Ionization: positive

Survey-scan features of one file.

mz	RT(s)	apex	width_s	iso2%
117.937	13	3.7e1	38	-
130.009	16	3.3e1	12	-
145.932	19	4.6e1	18	-
143.960	29	3.7e1	28	-
186.956	29	3.1e1	6	-
158.003	32	6.0e1	13	-
145.932	33	4.1e1	6	-
135.947	34	3.2e1	25	-
118.943	36	3.3e1	28	-
186.958	39	4.1e1	10	-
145.929	40	3.8e1	7	-
112.112	40	7.7e1	5	-
269.950	43	7.1e1	4	-
412.920	43	1.2e2	3	-
411.924	43	1.1e2	3	-
526.898	43	1.1e2	3	-
525.903	43	1.1e2	3	-
644.862	43	1.0e2	3	-
263.936	43	1.0e2	3	-
110.265	43	9.7e1	3	-
900.802	43	9.4e1	4	-
123.044	43	8.4e1	4	-
100.027	43	8.4e1	4	-
110.314	43	8.3e1	3	-
527.896	43	8.1e1	3	-
898.799	43	8.0e1	2	-
544.874	43	8.0e1	4	-
468.870	43	7.3e1	3	-
560.860	43	6.5e1	4	-
222.911	43	6.2e1	3	-
801.798	43	6.0e1	4	51
768.833	43	5.9e1	2	-
133.001	43	5.8e1	3	-
771.829	43	5.5e1	4	-
769.840	43	5.5e1	4	-
610.884	43	5.4e1	3	-
702.801	43	5.3e1	3	-
514.884	43	5.3e1	3	-
482.848	43	5.3e1	3	-
678.824	43	5.2e1	3	-
130.019	43	5.0e1	4	-
224.906	43	4.9e1	3	-
152.039	43	4.6e1	4	-
681.823	43	4.5e1	4	-
630.856	43	4.4e1	3	-
615.845	43	4.3e1	3	-
352.872	43	4.3e1	3	-
255.945	43	4.3e1	3	-
496.903	43	4.3e1	3	-
298.943	43	4.1e1	4	-
756.823	43	3.9e1	3	-
153.034	43	3.8e1	4	-
697.813	43	3.8e1	3	-
629.854	43	3.6e1	3	-
930.768	43	3.5e1	3	-
683.813	43	3.5e1	4	-
102.972	43	3.3e1	4	-
774.811	43	3.1e1	3	-
524.903	44	1.1e2	3	-
528.874	44	1.0e2	4	57
674.836	44	9.0e1	4	-
466.872	44	9.0e1	3	-
270.946	44	8.3e1	4	-
770.845	44	7.3e1	3	-
344.876	44	6.9e1	3	-
626.863	44	6.7e1	3	-
660.842	44	6.3e1	4	-
786.813	44	6.2e1	3	-
105.004	44	5.7e1	4	-
902.791	44	5.6e1	3	-
680.820	44	5.5e1	3	-
800.792	44	5.1e1	3	-
728.816	44	4.9e1	2	-
267.931	44	4.7e1	3	-
611.886	44	4.4e1	2	-
773.819	44	4.2e1	3	-
116.987	44	3.9e1	4	-
115.990	44	3.8e1	3	-
685.823	44	3.7e1	3	-
424.869	44	3.2e1	2	-
688.818	44	8.1e1	3	-
296.942	44	7.1e1	3	-
512.881	44	6.9e1	3	-
915.773	44	3.2e1	4	-
238.886	45	6.7e1	3	-
149.956	45	5.5e1	4	-
742.832	45	3.5e1	4	-
462.765	47	1.2e2	2	-
171.018	50	1.2e2	2	-
240.868	50	1.2e2	2	-
275.846	50	7.4e1	3	-
101.071	51	1.1e2	3	-
395.059	51	6.6e1	4	-
298.994	51	3.4e1	2	-
105.112	51	9.8e1	4	-
120.066	51	3.1e1	2	-
102.056	52	8.9e1	4	-
713.127	52	5.1e1	4	-
252.015	52	3.6e1	3	-
219.027	53	5.6e1	3	-
455.114	53	1.1e2	3	-
301.042	53	9.0e1	5	-
301.046	54	8.9e1	5	-
605.019	54	5.6e1	3	-
310.825	54	3.5e1	4	-
302.030	54	7.1e1	4	-
353.077	55	6.0e1	3	-
235.094	55	4.2e1	3	-
405.006	55	3.2e1	7	-
117.073	55	1.2e2	2	-
824.150	55	1.2e2	3	-
1543.381	55	1.1e2	3	-
256.083	56	1.3e2	3	-
360.147	56	1.2e2	2	-
441.103	56	1.2e2	2	-
448.166	56	1.2e2	3	-
203.153	56	7.1e1	4	-
358.101	56	5.5e1	2	-
106.049	56	4.4e1	5	-
101.069	56	4.1e1	6	-
115.038	56	4.0e1	4	-
109.029	56	3.5e1	3	-
119.017	56	1.2e2	2	-
177.041	56	1.0e2	3	-
141.019	56	9.7e1	3	-
163.061	56	9.5e1	3	-
683.145	56	9.3e1	3	-
821.186	56	7.7e1	2	-
129.021	56	4.2e1	3	-
204.091	56	3.4e1	4	-
115.041	56	3.4e1	5	-
134.050	56	3.4e1	4	-
454.151	57	8.7e1	3	-
131.051	57	6.4e1	8	-
495.015	57	6.3e1	8	-
219.102	57	3.2e1	3	-
162.077	57	4.0e1	3	-
230.995	58	5.2e1	4	-
332.134	58	3.7e1	5	-
460.204	59	6.3e1	5	-
275.994	60	4.2e1	5	-
544.069	60	5.8e1	8	-
778.075	60	3.6e1	3	-
263.087	62	4.9e1	4	-
756.077	62	4.2e1	5	-
435.953	63	9.4e1	12	-
435.957	68	6.0e1	11	-
705.081	71	8.0e1	6	-
162.024	71	3.3e1	8	-
340.078	72	4.1e1	8	-
304.040	72	3.6e1	6	-
158.963	72	3.2e1	9	-
177.039	73	7.6e1	7	-
233.060	73	4.1e1	8	-
141.017	74	7.4e1	6	-
229.952	74	4.2e1	6	-
129.020	74	3.3e1	10	-
124.038	74	6.1e1	6	-
124.040	75	4.4e1	5	-
397.988	77	3.7e1	8	-
162.075	78	5.2e1	2	-
280.084	79	7.2e1	8	-
219.099	79	6.5e1	2	-
277.033	79	4.5e1	4	-
436.141	79	4.8e1	6	-
397.999	79	3.4e1	5	-
233.060	80	4.0e1	4	-
304.042	82	5.7e1	10	-
413.961	82	4.7e1	18	-
332.138	82	3.4e1	4	-
128.952	82	3.7e1	22	-
130.967	83	3.2e1	17	-
104.054	85	3.6e1	6	-
346.044	85	3.4e1	10	-
133.032	87	8.8e1	6	-
340.081	87	8.2e1	8	-
413.967	87	3.7e1	5	-
721.046	87	5.8e1	9	-
332.133	87	4.3e1	12	-
251.069	88	1.3e2	8	-
615.176	88	7.2e1	7	-
291.062	88	3.5e1	5	-
162.023	89	1.0e2	8	-
308.519	89	8.2e1	5	-
158.962	89	6.1e1	25	-
308.597	89	3.7e1	5	-
705.081	90	1.1e2	10	-
707.082	90	3.1e1	13	-
482.104	91	1.2e2	4	-
664.112	91	1.1e2	5	-
428.040	91	3.3e1	6	-
1023.158	92	5.6e1	5	-
304.042	93	9.7e1	6	-
454.145	93	3.4e1	5	-
196.047	94	5.0e1	6	-
358.099	94	3.7e1	5	-
397.992	95	6.4e1	11	-
664.098	95	4.5e1	4	-
319.042	95	3.8e1	5	-
358.094	95	3.9e1	5	-
